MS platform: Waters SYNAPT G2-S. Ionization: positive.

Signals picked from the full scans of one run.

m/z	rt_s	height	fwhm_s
1181.706	366	6.9e4	7
1166.079	366	2.8e4	6
1112.074	366	2.6e4	6
1098.190	366	2.2e4	7
1112.607	366	2.1e4	15
1165.953	366	1.7e4	6
1182.094	367	3.2e4	6
1182.403	367	2.0e4	6
1182.335	367	2.0e4	6
1166.155	367	1.9e4	9
1098.134	368	1.7e4	5
1098.073	368	1.3e4	5
1040.348	369	2.7e4	8
1040.070	369	2.0e4	7
1040.415	369	1.4e4	8
1039.793	369	1.2e4	4
1101.182	370	2.1e4	9
1039.522	370	2.0e4	6
1169.020	370	1.5e4	6
1181.519	370	1.0e4	4
1097.847	371	1.9e4	9
1111.888	371	9.6e3	10
1036.846	373	3.7e4	5
1100.538	373	2.9e4	8
1040.177	373	2.2e4	7
1040.120	373	1.9e4	7
1036.678	373	1.7e4	8
985.633	373	1.4e4	8
985.793	373	1.3e4	9
1101.442	373	1.3e4	8
1119.247	373	1.1e4	6
1097.720	374	2.8e4	7
1101.497	374	2.5e4	7
1170.391	375	2.0e4	5
1050.519	375	1.7e4	9
1050.465	375	1.6e4	6
1169.321	375	1.4e4	5
218.154	376	5.4e4	3
1040.673	376	2.1e4	9
1039.404	376	2.0e4	7
1039.342	376	1.9e4	5
1037.060	376	1.2e4	4
1036.955	376	1.1e4	8
1166.074	377	1.9e4	5
1170.023	377	1.9e4	4
1039.174	378	1.5e4	9
1040.614	378	1.4e4	5
1039.566	378	1.3e4	6
1169.943	380	2.8e4	7
1170.395	380	2.3e4	5
1169.127	380	2.3e4	5
1170.590	380	1.9e4	9
1169.260	380	1.2e4	5
1182.144	380	9.8e3	7
1181.582	380	9.6e3	4
1166.126	381	3.2e4	5
1181.828	381	2.0e4	7
1168.878	381	9.4e3	7
1040.287	384	2.4e4	6
1036.516	384	2.2e4	3
1170.200	384	1.9e4	4
1039.566	384	1.8e4	8
1036.624	384	1.6e4	3
1169.820	384	1.6e4	8
1036.688	384	1.6e4	7
1166.195	384	1.5e4	7
1040.346	384	1.2e4	4
1170.073	384	1.1e4	8
1169.504	384	1.1e4	5
1040.454	384	9.3e3	5
1036.730	385	2.4e4	3
1040.232	385	1.7e4	5
1050.642	385	1.7e4	8
1040.175	385	1.0e4	5
1100.484	389	1.7e4	7
1097.655	389	1.6e4	6
1101.535	389	1.5e4	6
1101.067	389	1.3e4	6
1101.592	389	1.3e4	6
1101.125	389	1.0e4	6
1101.776	389	9.7e3	8
1101.303	391	1.1e4	7
269.081	391	1.1e4	4
1166.334	396	2.5e4	4
1037.231	396	1.6e4	8
1169.061	396	1.6e4	4
1170.268	396	1.6e4	4
1097.999	396	1.4e4	6
1170.396	396	1.4e4	6
1169.635	396	1.3e4	4
1097.606	396	1.1e4	5
1166.014	396	9.9e3	4
1181.840	396	9.1e3	6
1039.514	397	1.6e4	5
1036.798	397	9.8e3	5
1112.424	399	2.6e4	7
1170.211	399	2.2e4	4
1101.656	399	2.1e4	4
1169.691	399	1.9e4	4
1166.392	399	1.7e4	4
1101.303	399	1.7e4	4
1166.139	399	1.3e4	4
1100.481	399	1.2e4	4
1112.257	399	1.0e4	4
1169.263	399	1.0e4	4
1169.448	408	2.1e4	5
1169.380	408	9.7e3	5
1166.323	410	9.5e3	5
240.232	419	1.3e4	4
230.248	435	1.8e4	4
346.168	437	6.3e4	7
179.143	437	1.0e4	8
337.105	454	1.2e4	6
354.285	458	1.3e4	3
304.300	463	2.9e4	3
258.279	464	1.4e4	4
520.339	477	1.0e5	3
332.331	481	7.7e4	4
365.136	487	9.6e3	6
332.331	488	3.5e5	4
240.269	488	1.0e4	4
402.358	489	2.7e4	3
421.232	490	2.4e4	3
496.339	491	1.3e5	3
489.209	491	1.3e4	3
505.183	491	1.2e4	3
644.457	491	9.2e3	8
284.331	492	3.5e4	3
335.125	492	1.5e4	3
351.099	492	9.9e3	3
600.431	492	9.3e3	10
326.378	497	3.1e4	5
522.355	499	1.6e4	3
482.360	500	2.8e4	4
360.362	503	2.6e4	5
360.363	510	8.5e4	4
430.389	512	1.8e4	4
556.441	525	1.1e4	4
512.415	525	1.0e4	3
524.370	526	2.3e4	3
468.389	526	1.2e4	4
363.310	527	1.0e4	4
269.099	531	1.0e4	5
391.341	559	9.2e3	4
550.628	597	6.1e4	10
413.266	597	2.9e4	4
429.240	597	2.3e4	4
393.297	599	1.6e4	5
441.297	629	9.7e3	15
509.323	642	3.0e4	4
493.349	642	1.7e4	4
327.253	642	9.2e3	4
663.453	682	1.1e4	9
685.435	682	9.8e3	9
537.355	698	6.9e4	4
521.380	698	3.4e4	4
516.425	698	1.8e4	4
355.284	698	1.1e4	4
522.597	734	1.3e4	7
565.386	780	2.4e4	5
549.412	780	1.8e4	4
544.456	781	9.9e3	5
323.058	782	3.1e4	3
214.918	786	3.0e4	3
1036.841	789	5.7e4	5
1097.716	789	5.3e4	7
1100.710	789	2.9e4	7
1039.507	789	2.9e4	5
1039.283	789	2.7e4	4
1050.338	789	2.4e4	5
1036.628	789	2.0e4	5
1101.780	789	1.9e4	7
982.437	789	1.9e4	5
1100.595	789	1.9e4	7
1040.179	789	1.9e4	5
1040.237	789	1.9e4	6
982.378	789	1.8e4	4
1039.622	789	1.8e4	5
933.109	789	1.8e4	5
984.847	789	1.6e4	4
1101.364	789	1.6e4	7
985.695	789	1.4e4	6
933.057	789	1.3e4	8
936.308	789	1.2e4	4
1100.831	789	1.1e4	7
1101.545	789	1.1e4	6
984.901	789	9.6e3	6
1166.263	789	9.4e3	6
1039.401	789	9.2e3	6
1101.604	790	2.1e4	7
1101.424	790	1.1e4	8
1166.136	790	1.1e4	5
1036.678	790	1.0e4	7
1097.662	790	9.7e3	8
1040.343	790	9.3e3	7
1097.854	792	4.5e4	6
1166.201	792	3.8e4	5
1181.712	792	3.7e4	6
1170.201	792	3.4e4	5
1097.543	792	3.0e4	6
1166.450	792	3.0e4	5
1097.955	792	2.9e4	6
1169.218	792	2.7e4	7
1100.297	792	2.4e4	7
1112.377	792	2.4e4	6
1050.629	792	2.3e4	4
1170.641	792	2.0e4	5
1170.576	792	2.0e4	5
1098.017	792	1.9e4	6
1169.008	792	1.9e4	6
1097.779	792	1.8e4	6
1169.386	792	1.7e4	7
1112.199	792	1.4e4	6
1181.898	792	1.3e4	7
1170.707	792	1.0e4	6
1101.662	793	1.8e4	7
1097.494	793	1.4e4	6
1100.429	793	9.8e3	7
113.964	796	1.6e4	9
